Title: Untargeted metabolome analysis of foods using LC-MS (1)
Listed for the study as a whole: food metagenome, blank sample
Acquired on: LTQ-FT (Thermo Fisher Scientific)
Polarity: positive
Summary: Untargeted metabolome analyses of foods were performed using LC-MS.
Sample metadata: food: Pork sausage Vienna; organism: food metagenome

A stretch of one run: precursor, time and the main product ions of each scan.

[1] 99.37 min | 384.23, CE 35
135.0046:19
161.0363:6
187.0083:13
189.1166:5
200.9972:5
217.0908:9
239.2211:7
283.1329:100
285.2498:7
311.2253:26

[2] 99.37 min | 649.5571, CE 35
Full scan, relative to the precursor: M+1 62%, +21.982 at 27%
351.2508:18
369.3724:37
397.1352:11
536.3619:11
565.3553:22
575.1449:36
575.7646:100
593.1453:32
615.7499:11
631.5868:13

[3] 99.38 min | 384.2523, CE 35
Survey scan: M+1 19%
134.9655:17
161.0158:7
187.1065:9
217.0835:8
239.1774:4
283.1826:100
285.3119:7
311.1701:24

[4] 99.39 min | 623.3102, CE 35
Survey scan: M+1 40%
251.1760:9
312.2867:9
390.1748:17
453.2232:14
454.1736:7
475.2847:16
476.2006:7
510.3729:9
538.3056:100
539.3032:62

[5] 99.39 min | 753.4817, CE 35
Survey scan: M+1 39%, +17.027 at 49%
397.7474:75
451.5085:47
467.9723:45
559.4398:74
629.4784:40
640.8452:46
694.3047:41
709.3985:69
722.5931:79
735.4059:100

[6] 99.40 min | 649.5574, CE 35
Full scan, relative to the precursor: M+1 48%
313.1540:10
369.3138:18
479.1469:9
547.9505:11
564.5711:8
575.6393:100
593.4578:40
613.6141:12
631.4860:14
632.4012:9

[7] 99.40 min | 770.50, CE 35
359.9857:60
386.7704:43
657.3233:23
685.4672:96
740.2365:100
752.7161:69
753.9564:68

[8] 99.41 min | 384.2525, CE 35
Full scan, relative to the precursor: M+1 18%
135.0349:20
160.9852:8
187.0624:10
201.1093:5
217.0273:6
239.2369:4
257.2828:4
283.1738:100
285.2325:7
311.1677:25

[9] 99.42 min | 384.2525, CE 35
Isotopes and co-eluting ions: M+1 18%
134.9979:23
160.9154:7
173.0753:6
187.0560:10
217.0573:8
283.1596:100
284.1728:40
285.1856:8
311.1487:23
312.1476:8

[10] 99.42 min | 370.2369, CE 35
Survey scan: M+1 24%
111.8830:25
134.9862:58
173.1201:19
175.0499:30
187.0006:38
248.3054:46
257.1776:56
267.2100:42
285.2148:100
287.2278:37

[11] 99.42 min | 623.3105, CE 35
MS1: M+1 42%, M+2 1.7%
251.2336:8
390.1396:13
391.1556:5
453.1062:17
454.3135:8
475.2955:14
476.3700:4
510.3502:11
538.2767:100
539.3747:66

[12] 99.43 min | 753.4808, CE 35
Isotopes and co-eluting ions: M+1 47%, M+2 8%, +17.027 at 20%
435.7048:35
503.4670:37
546.2837:41
582.7428:32
596.6891:39
623.2077:36
643.4562:51
656.5650:33
709.6877:71
736.6357:100

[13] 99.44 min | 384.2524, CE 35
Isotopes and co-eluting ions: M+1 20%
135.0540:27
135.9348:8
161.0353:8
186.9436:14
217.0944:7
283.1813:100
284.1705:57
285.2233:12
311.1302:28
312.2862:14

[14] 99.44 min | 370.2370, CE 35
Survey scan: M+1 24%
134.9322:40
160.9358:15
175.1305:18
187.0851:15
201.1737:15
248.1712:32
257.2768:33
267.2739:20
285.1573:100
287.2933:16

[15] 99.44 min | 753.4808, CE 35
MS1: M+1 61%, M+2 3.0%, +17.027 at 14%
370.4839:100
417.2542:14
702.9351:95
710.4946:31

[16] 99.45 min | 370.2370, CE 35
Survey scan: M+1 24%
134.9893:58
161.1010:35
248.2545:34
257.1938:26
267.2178:24
268.2583:37
285.1285:100
286.2651:45
287.2534:31
288.1984:25

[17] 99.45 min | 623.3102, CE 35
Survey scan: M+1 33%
312.1891:7
313.2033:5
336.1909:5
375.9865:5
453.3843:25
454.2241:11
475.4480:15
476.3686:5
538.2375:70
539.3153:100

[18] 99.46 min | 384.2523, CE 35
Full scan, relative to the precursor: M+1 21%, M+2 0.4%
134.9841:25
161.1144:9
175.0380:6
187.1192:11
217.1638:8
283.1902:100
284.2263:58
285.2275:7
311.1838:20
312.2172:15

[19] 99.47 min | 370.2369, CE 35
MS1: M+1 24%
111.9233:10
134.9658:42
161.0040:17
175.0449:18
186.9665:12
248.2180:35
257.2732:42
267.1726:26
285.1730:100
287.2217:25

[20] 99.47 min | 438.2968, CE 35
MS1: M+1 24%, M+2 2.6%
266.2859:5
420.3414:100

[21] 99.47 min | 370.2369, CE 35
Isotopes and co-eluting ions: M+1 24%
135.0198:33
136.0341:24
160.9980:32
175.0623:47
248.1782:60
249.2057:45
285.1892:85
286.0967:100
288.1582:41
353.3660:25

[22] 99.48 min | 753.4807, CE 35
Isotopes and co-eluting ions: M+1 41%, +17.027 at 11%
384.8699:30
398.9739:48
665.6241:54
686.1982:32
689.8233:43
704.4705:38
707.7413:26
709.6857:65
710.6748:63
736.4930:100

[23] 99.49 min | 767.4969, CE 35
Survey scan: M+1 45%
409.1069:68
495.1644:28
501.6020:58
505.2742:28
507.4402:48
514.5822:30
573.4488:44
705.5654:75
707.1437:48
749.1940:100

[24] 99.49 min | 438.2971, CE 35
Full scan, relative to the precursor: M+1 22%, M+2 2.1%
284.3053:27
420.3399:100

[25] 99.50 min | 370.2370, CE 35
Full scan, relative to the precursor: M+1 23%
134.9885:53
175.1723:28
176.0558:34
249.2216:33
257.1795:32
258.2748:31
285.2682:79
286.2412:100
287.2063:41
288.1905:26

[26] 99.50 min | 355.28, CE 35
245.2540:22
263.2021:57
281.2777:9
301.2792:4
313.0912:9
314.2234:27
319.0381:4
319.7055:4
337.2468:100
340.3924:7

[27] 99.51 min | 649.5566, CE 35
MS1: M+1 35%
311.3857:7
351.3253:8
369.2427:26
439.4196:12
564.2031:8
575.5650:100
593.3436:12
603.6744:7
613.2541:8
631.3642:13

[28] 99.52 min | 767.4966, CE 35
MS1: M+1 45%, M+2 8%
389.2786:57
438.1226:35
516.5276:66
611.5193:30
645.8463:20
654.3057:68
679.1727:100
748.4450:33
749.5188:74
751.4767:21

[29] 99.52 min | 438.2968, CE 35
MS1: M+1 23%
420.3295:100

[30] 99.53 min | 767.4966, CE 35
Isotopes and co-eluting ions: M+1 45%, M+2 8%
516.0417:29
610.3087:63
632.2281:41
651.1760:61
655.2423:32
664.7731:29
703.4676:27
719.3101:41
750.6350:100
751.4730:27

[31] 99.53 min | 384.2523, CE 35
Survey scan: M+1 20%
134.9445:28
135.9579:16
161.9373:8
188.0677:12
283.2317:27
284.1653:100
285.2713:60
286.2254:8
312.1300:25
313.1798:26

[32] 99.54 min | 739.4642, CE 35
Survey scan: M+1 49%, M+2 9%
287.3545:18
368.1706:35
370.3628:100
379.1956:20
380.8737:40
421.0405:54
522.9648:20
542.3251:31
619.4537:49
671.2485:35

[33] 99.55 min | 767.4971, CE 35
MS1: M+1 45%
384.3619:36
431.2318:21
469.1821:25
489.5140:22
579.5709:21
591.2999:27
721.4529:22
748.5759:39
749.4673:100
750.6888:52

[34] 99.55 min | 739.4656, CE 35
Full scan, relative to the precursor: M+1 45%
358.8423:13
370.4235:100
380.1878:19
381.3462:36
395.6715:14
450.7786:11
603.2365:13
625.1645:16
626.4153:12
651.4418:10

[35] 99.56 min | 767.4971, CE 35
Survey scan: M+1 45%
465.5640:25
517.2019:50
558.3968:25
565.6622:24
567.5929:39
593.4886:37
601.6295:32
716.5336:100
749.7886:67
750.4526:59

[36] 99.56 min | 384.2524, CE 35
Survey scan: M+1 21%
134.9320:21
135.9360:21
161.9560:10
187.0678:13
283.2084:30
284.1931:100
285.2279:64
286.2701:11
312.3658:16
313.3292:21

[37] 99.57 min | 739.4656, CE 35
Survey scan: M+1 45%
370.7249:100
380.9590:28
382.2988:17
419.3561:20
470.1882:17
598.9611:51
599.7665:74
721.7042:34
722.4859:57
723.8508:17

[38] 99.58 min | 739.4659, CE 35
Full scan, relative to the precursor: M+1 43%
379.0704:43
380.2424:100
381.2217:51
477.2435:31
545.5524:30
555.4303:27
561.4743:48
626.9789:27
653.5275:54
709.5909:54

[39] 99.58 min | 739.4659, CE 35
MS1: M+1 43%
275.3161:13
370.7775:96
379.2947:10
579.3297:11
599.6782:100
607.6816:10
641.6393:8
704.2200:13
705.7175:28
722.5486:41

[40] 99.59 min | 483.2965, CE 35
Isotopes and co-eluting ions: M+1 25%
370.2950:100
451.2661:7
452.2934:6
465.2014:12

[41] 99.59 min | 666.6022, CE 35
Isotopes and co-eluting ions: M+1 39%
287.2819:20
357.0840:18
394.8737:23
399.3733:28
507.3153:18
514.2225:26
527.8002:29
603.3365:24
618.3989:19
648.7281:100

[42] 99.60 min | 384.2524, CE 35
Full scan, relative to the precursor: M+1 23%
134.9927:22
187.0916:12
188.0894:11
217.0823:13
258.1571:9
283.2273:42
284.1646:86
285.2356:100
312.3171:31
313.2886:26

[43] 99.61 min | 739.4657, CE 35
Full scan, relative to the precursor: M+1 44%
370.3567:29
371.3212:99
379.3676:22
380.1764:32
500.1586:23
599.6840:100
655.1378:17
676.3790:22
687.7331:17
722.5828:27

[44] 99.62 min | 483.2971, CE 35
370.3712:100
451.3164:5
452.3198:6
465.2636:6

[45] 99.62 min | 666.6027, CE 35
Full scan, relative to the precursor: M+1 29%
335.3050:47
356.3391:47
392.0011:52
445.3641:65
453.5311:45
514.3246:48
623.5911:93
630.5504:45
634.4571:100
648.4107:46

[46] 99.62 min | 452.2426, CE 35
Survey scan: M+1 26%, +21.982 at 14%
339.2333:14
349.2704:6
367.2298:9
416.3760:7
434.2453:100

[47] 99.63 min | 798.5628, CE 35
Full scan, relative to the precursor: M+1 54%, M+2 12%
343.2877:8
553.5270:5
581.6620:8
613.4689:10
644.1497:8
683.4974:9
713.2039:23
738.5500:6
762.8463:8
780.5044:100

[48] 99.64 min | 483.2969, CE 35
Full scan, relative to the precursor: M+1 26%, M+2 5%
370.3666:100
451.3673:8
452.4058:5
465.3415:5

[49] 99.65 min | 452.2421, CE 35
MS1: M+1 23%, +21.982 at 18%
298.3531:7
321.2873:6
330.2870:4
339.1251:12
349.2658:6
367.2956:14
434.3436:100

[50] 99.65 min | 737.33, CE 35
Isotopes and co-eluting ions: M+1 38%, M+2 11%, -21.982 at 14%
379.1910:100
380.1969:7

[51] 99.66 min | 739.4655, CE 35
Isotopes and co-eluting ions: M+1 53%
371.4452:48
382.1067:21
523.0430:35
573.4304:17
600.4011:17
605.8994:18
650.2001:20
653.6723:25
698.4920:20
723.4631:100

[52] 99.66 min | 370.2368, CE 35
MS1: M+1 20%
134.9387:32
160.1631:21
162.0335:30
268.1346:34
285.2943:31
286.2288:47
287.2735:100
288.0940:36
289.1231:49
354.4225:44

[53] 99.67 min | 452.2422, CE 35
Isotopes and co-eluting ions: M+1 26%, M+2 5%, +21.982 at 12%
298.3512:5
321.2811:7
339.2325:13
349.2870:4
367.2650:9
434.3525:100

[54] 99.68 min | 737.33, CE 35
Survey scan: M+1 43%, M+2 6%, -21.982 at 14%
379.1945:100
380.3494:4

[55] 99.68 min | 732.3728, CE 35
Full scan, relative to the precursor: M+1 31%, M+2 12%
365.0917:29
438.1448:29
512.4371:24
552.3885:37
569.2505:25
611.2510:46
686.0155:47
699.5585:40
713.4464:100
714.5252:88

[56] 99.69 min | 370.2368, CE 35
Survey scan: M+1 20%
135.0690:47
135.9689:40
174.0005:17
174.9693:16
249.2271:38
250.2240:22
258.2329:22
269.1953:26
286.2778:75
287.2007:100

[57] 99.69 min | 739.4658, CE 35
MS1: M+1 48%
370.2168:60
371.4072:55
372.4307:54
383.2705:67
485.6527:52
599.6683:55
692.5550:72
705.6506:61
708.6392:59
722.8875:100

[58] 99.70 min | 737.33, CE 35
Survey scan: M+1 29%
379.1898:100
381.4397:5

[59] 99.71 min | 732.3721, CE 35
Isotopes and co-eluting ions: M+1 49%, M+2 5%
361.4082:21
494.1603:12
600.3602:25
654.7900:29
665.3923:19
696.4875:39
713.1285:38
714.0028:100
714.7463:47
715.5404:39

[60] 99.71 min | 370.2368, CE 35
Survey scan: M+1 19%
135.0029:64
137.1088:31
249.2712:28
259.1017:28
269.0463:27
286.1814:99
287.2744:100
288.2877:66
289.3302:61
354.4310:26
